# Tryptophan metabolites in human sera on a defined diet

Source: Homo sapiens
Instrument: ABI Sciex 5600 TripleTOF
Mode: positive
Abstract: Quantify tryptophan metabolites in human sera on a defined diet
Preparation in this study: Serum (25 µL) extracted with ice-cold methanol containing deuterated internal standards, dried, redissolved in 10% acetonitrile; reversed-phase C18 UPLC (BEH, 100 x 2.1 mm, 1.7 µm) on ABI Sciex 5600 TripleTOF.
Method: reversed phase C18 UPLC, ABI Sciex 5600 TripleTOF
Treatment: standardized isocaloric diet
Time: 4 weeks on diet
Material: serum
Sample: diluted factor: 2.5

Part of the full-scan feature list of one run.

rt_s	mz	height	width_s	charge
518	130.077	3.5e3	12	-
518	233.012	1.7e3	9	-
518	355.304	1.3e3	9	-
520	229.169	3.9e4	9	1
520	269.167	2.5e4	9	1
520	171.119	4.7e3	9	-
520	125.107	2.0e3	12	1
520	211.156	1.6e3	14	-
522	234.173	5.2e3	7	-
522	212.188	4.8e3	14	-
522	195.159	2.1e3	9	-
524	200.186	1.6e3	7	-
529	229.169	4.4e4	9	1
529	269.168	4.0e4	7	1
529	300.102	8.2e3	14	1
529	171.120	4.9e3	9	-
529	125.107	2.2e3	9	-
529	303.110	2.0e3	7	-
529	285.139	1.8e3	14	-
529	341.134	1.5e3	9	-
534	292.223	2.6e3	9	1
538	314.271	2.8e3	7	1
538	333.256	1.9e3	14	-
538	311.271	1.6e3	14	-
543	222.171	7.0e3	11	1
543	200.186	6.7e3	11	1
545	183.157	3.2e3	11	1
557	314.271	3.7e3	14	-
561	212.187	1.0e5	7	1
561	252.186	5.1e4	9	-
561	230.201	3.1e4	7	-
561	295.187	2.0e3	9	-
561	149.147	1.6e3	14	-
561	167.160	1.5e3	7	-
566	223.120	3.4e3	11	-
582	283.185	9.2e3	9	-
582	243.186	8.3e3	9	1
582	261.199	4.2e3	9	-
582	157.102	1.8e3	9	-
587	347.273	2.5e4	7	1
